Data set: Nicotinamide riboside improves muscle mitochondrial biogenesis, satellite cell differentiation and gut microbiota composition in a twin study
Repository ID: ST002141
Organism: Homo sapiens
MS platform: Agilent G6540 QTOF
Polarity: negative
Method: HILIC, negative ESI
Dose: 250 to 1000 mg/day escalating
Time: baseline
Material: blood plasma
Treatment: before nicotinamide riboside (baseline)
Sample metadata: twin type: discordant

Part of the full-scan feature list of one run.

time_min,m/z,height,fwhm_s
11.48,733.001,1.1e3,20
11.48,869.001,9.1e2,24
11.48,775.001,9.1e2,10
11.48,826.996,8.5e2,7
11.48,705.008,7.9e2,11
11.49,432.993,1.2e3,8
11.49,487.000,1.1e3,6
11.49,729.000,1.1e3,15
11.49,352.991,9.4e2,4
11.49,635.001,8.9e2,6
11.49,426.996,8.8e2,5
11.49,825.006,8.5e2,4
11.49,921.000,8.4e2,10
11.49,927.007,8.1e2,16
11.50,380.993,1.2e3,6
11.50,574.998,1.1e3,19
11.50,478.995,1.1e3,15
11.50,274.995,1.1e3,9
11.50,879.005,1.0e3,50
11.50,625.000,1.0e3,34
11.50,330.986,8.6e2,6
11.50,813.012,7.7e2,4
11.51,480.995,1.2e3,49
11.51,402.993,1.2e3,21
11.51,512.993,1.2e3,5
11.51,552.997,1.1e3,12
11.51,212.993,9.5e2,4
11.51,788.997,9.4e2,10
11.51,242.991,9.1e2,19
11.51,250.992,8.8e2,4
11.51,660.997,8.8e2,10
11.51,744.996,8.6e2,6
11.51,801.010,8.6e2,14
11.51,206.990,8.2e2,10
11.52,518.997,1.2e3,21
11.52,354.991,1.1e3,29
11.52,640.998,1.1e3,20
11.52,786.999,9.8e2,13
11.52,783.011,8.5e2,7
11.52,817.009,8.5e2,16
11.53,615.002,1.2e3,7
11.53,278.989,1.0e3,32
11.53,793.004,9.5e2,39
11.53,872.996,9.2e2,4
11.53,839.001,8.3e2,18
11.54,428.996,1.1e3,32
11.54,787.012,9.6e2,6
11.54,720.993,9.3e2,5
11.54,812.996,8.8e2,6
11.55,378.997,1.2e3,10
11.55,336.991,1.1e3,4
11.55,797.006,1.1e3,17
11.55,250.996,9.2e2,6
11.55,559.002,9.1e2,6
11.55,885.006,8.4e2,53
11.56,462.994,1.1e3,17
11.56,711.004,1.0e3,31
11.56,665.003,1.0e3,15
11.56,272.996,9.0e2,13
11.56,1000.995,8.4e2,7
11.56,981.010,8.4e2,47
11.57,919.005,8.6e2,47
11.57,748.998,8.5e2,7
11.57,262.997,8.1e2,4
11.58,456.995,1.1e3,10
11.58,302.992,9.9e2,19
11.58,811.006,9.6e2,13
11.58,643.005,8.5e2,12
11.58,823.001,7.9e2,20
11.59,262.994,1.2e3,50
11.59,743.001,1.2e3,46
11.59,681.002,1.1e3,27
11.59,656.996,1.1e3,15
11.59,286.986,9.5e2,4
11.59,246.999,9.5e2,9
11.59,513.002,9.4e2,4
11.59,334.993,9.1e2,7
11.59,366.992,9.1e2,11
11.59,288.994,8.7e2,8
11.59,626.994,8.3e2,6
11.59,282.998,7.9e2,18
11.60,352.993,1.1e3,32
11.60,755.000,9.8e2,35
11.60,625.005,9.7e2,10
11.60,442.999,9.5e2,6
11.60,670.993,8.8e2,4
11.60,304.997,8.8e2,9
11.61,240.991,1.0e3,27
11.61,813.005,1.0e3,24
11.61,831.004,8.7e2,27
11.61,212.996,8.3e2,10
11.61,949.008,8.1e2,29
11.61,190.995,8.0e2,3
11.62,553.000,1.0e3,5
11.62,524.994,1.0e3,18
11.62,721.004,9.9e2,13
11.62,333.002,9.3e2,6
11.63,781.002,1.0e3,48
11.63,694.994,9.9e2,4
11.63,815.005,9.7e2,24
11.63,871.008,9.3e2,21
11.63,246.990,8.2e2,7
11.64,560.996,1.2e3,15
11.64,259.000,1.2e3,13
11.64,611.003,1.0e3,21
11.64,316.996,1.0e3,10
11.64,865.010,9.1e2,17
11.64,647.002,9.0e2,17
11.64,378.992,8.6e2,6
11.64,847.004,8.5e2,53
11.65,679.003,1.2e3,21
11.65,380.996,1.2e3,10
11.65,765.005,1.1e3,18
11.65,675.000,9.6e2,20
11.65,856.997,8.5e2,13
11.66,366.995,1.1e3,18
11.66,584.997,1.1e3,7
11.66,320.999,1.1e3,12
11.66,561.002,1.1e3,24
11.66,502.989,1.1e3,5
11.66,792.997,8.9e2,6
11.66,252.990,8.6e2,12
11.67,608.999,1.2e3,41
11.67,382.998,1.1e3,10
11.67,236.981,9.8e2,12
11.67,342.995,9.0e2,8
11.68,805.003,9.9e2,32
11.68,638.999,9.8e2,6
11.68,732.993,9.1e2,8
11.68,935.006,8.0e2,19
11.69,545.002,1.1e3,9
11.69,750.997,8.9e2,5
11.69,627.004,8.5e2,10
11.70,578.999,1.1e3,45
11.70,604.994,1.1e3,5
11.70,903.008,9.0e2,33
11.71,250.995,1.2e3,9
11.71,696.999,1.2e3,23
11.71,769.005,1.1e3,43
11.71,713.009,9.7e2,9
11.71,795.005,9.5e2,23
11.71,278.990,9.1e2,13
11.71,867.010,9.1e2,7
11.71,798.996,9.0e2,12
11.71,851.008,8.5e2,12
11.71,192.990,7.9e2,29
11.72,661.005,1.1e3,15
11.72,284.996,1.1e3,11
11.72,835.004,9.4e2,34
11.72,497.002,9.3e2,7
11.72,289.004,9.0e2,4
11.72,875.007,8.5e2,32
11.72,889.008,7.8e2,9
11.72,957.009,7.7e2,36
11.73,448.995,1.2e3,18
11.73,348.993,1.2e3,29
11.73,791.003,1.0e3,23
11.73,553.000,1.0e3,11
11.73,570.989,9.5e2,5
11.73,330.991,9.0e2,7
11.73,238.995,8.4e2,20
11.73,983.020,8.1e2,9
11.74,456.996,1.2e3,10
11.74,292.989,1.1e3,15
11.74,833.005,9.5e2,42
11.74,752.999,8.1e2,4
11.74,907.011,7.8e2,21
11.75,542.996,1.1e3,15
11.76,274.994,1.2e3,7
11.76,488.995,1.2e3,16
11.76,436.998,1.1e3,19
11.76,386.994,1.1e3,20
11.76,761.006,1.0e3,31
11.76,816.999,8.1e2,9
11.77,478.999,1.1e3,7
11.77,428.992,1.1e3,6
11.77,402.998,1.0e3,6
11.77,803.003,9.6e2,8
11.77,869.004,8.7e2,21
11.77,266.990,8.5e2,26
11.77,574.991,8.4e2,7
11.78,258.999,1.2e3,16
11.78,779.000,1.1e3,27
11.78,676.996,1.1e3,6
11.78,729.004,1.0e3,25
11.78,745.010,9.1e2,7
11.78,770.999,8.7e2,10
11.78,899.007,8.2e2,40
11.78,246.996,8.2e2,7
11.78,905.002,8.0e2,36
11.78,328.991,7.9e2,15
11.79,783.002,1.0e3,21
11.79,460.993,9.6e2,8
11.79,320.998,9.4e2,4
11.79,787.011,9.1e2,10
11.80,226.995,1.2e3,50
11.80,388.996,1.1e3,6
11.80,320.995,1.1e3,8
11.80,398.997,1.0e3,10
11.80,624.994,9.3e2,7
